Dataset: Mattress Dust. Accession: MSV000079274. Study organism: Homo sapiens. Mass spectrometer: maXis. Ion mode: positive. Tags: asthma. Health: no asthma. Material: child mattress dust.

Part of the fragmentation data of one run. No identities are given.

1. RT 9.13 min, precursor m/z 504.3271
133.0873 <4>
177.1116 <6>
188.1052 <3>
501.3254 <5>
501.8223 <4>
504.3258 <100>

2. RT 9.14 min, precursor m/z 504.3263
133.0853 <6>
144.0745 <4>
177.1115 <6>
377.2147 <4>
502.3227 <4>
504.3246 <100>

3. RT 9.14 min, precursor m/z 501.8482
133.0874 <91>
144.0765 <79>
166.0907 <56>
177.1121 <100>
333.1873 <54>
377.2126 <58>
379.1625 <57>
421.1911 <52>

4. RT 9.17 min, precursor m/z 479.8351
133.0859 <100>
160.9745 <85>
162.9892 <74>
166.0901 <52>
177.1115 <91>
333.1897 <51>
359.2084 <41>

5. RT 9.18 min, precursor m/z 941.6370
427.2072 <5>
941.6360 <100>

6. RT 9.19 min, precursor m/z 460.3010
133.0858 <7>
166.0883 <6>
177.1110 <6>
289.2039 <6>
315.2168 <10>
359.2434 <6>
377.2132 <7>
437.2321 <7>
460.2992 <100>

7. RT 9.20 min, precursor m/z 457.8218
133.0861 <48>
135.0435 <23>
144.0757 <38>
177.1132 <37>
221.1363 <33>
287.1459 <23>
333.1861 <44>
352.3564 <100>
353.3600 <63>

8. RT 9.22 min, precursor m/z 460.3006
177.1079 <9>
271.1917 <9>
359.2484 <9>
421.1922 <10>
439.2050 <11>
460.2999 <100>

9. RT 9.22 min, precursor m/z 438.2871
438.2875 <100>

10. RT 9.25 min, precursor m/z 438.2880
205.1991 <15>
438.2874 <100>

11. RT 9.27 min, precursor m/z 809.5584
807.5303 <1>
809.5594 <100>

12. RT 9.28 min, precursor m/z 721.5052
719.4865 <4>
721.5057 <100>

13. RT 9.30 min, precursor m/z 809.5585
184.0709 <3>
481.3092 <2>
809.5570 <100>

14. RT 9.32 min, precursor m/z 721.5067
283.2639 <1>
721.5073 <100>

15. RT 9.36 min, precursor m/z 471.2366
142.9378 <10>
391.2830 <4>
471.2360 <100>

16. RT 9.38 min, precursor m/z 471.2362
142.9378 <16>
313.2733 <5>
391.2821 <6>
471.2372 <100>

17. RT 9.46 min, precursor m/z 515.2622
142.9378 <7>
347.2532 <1>
395.3140 <6>
396.3112 <1>
398.2736 <2>
435.3040 <4>
437.3089 <1>
457.3496 <3>
515.2609 <100>

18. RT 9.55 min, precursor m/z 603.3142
142.9366 <2>
325.2119 <1>
483.3645 <7>
484.3674 <1>
485.3719 <1>
523.3559 <2>
524.3672 <1>
603.3144 <100>

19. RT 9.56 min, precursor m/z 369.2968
352.3949 <12>
353.3918 <5>
367.1857 <4>
369.2954 <100>

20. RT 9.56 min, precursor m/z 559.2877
142.9381 <5>
439.3339 <12>
559.2871 <100>

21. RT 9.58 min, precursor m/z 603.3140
483.3659 <8>
523.3562 <3>
524.3641 <2>
601.4025 <1>
603.3148 <100>

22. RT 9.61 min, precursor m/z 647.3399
527.3925 <5>
644.4433 <3>
645.4390 <4>
647.3394 <100>

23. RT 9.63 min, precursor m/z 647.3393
527.3939 <4>
644.4450 <4>
645.4344 <2>
647.3403 <100>

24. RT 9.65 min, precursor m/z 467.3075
467.3083 <100>

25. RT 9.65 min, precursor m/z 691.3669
571.4193 <3>
691.3663 <100>

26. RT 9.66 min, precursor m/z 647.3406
527.3879 <4>
528.3976 <3>
647.3417 <100>

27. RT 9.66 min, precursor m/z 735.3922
615.4457 <2>
635.4560 <2>
735.3922 <100>

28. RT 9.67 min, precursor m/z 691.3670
571.4174 <4>
572.4208 <2>
590.4144 <2>
611.4036 <1>
691.3660 <100>

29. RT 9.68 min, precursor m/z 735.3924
184.0720 <2>
735.3924 <100>

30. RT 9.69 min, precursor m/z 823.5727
821.5579 <5>
823.5722 <100>
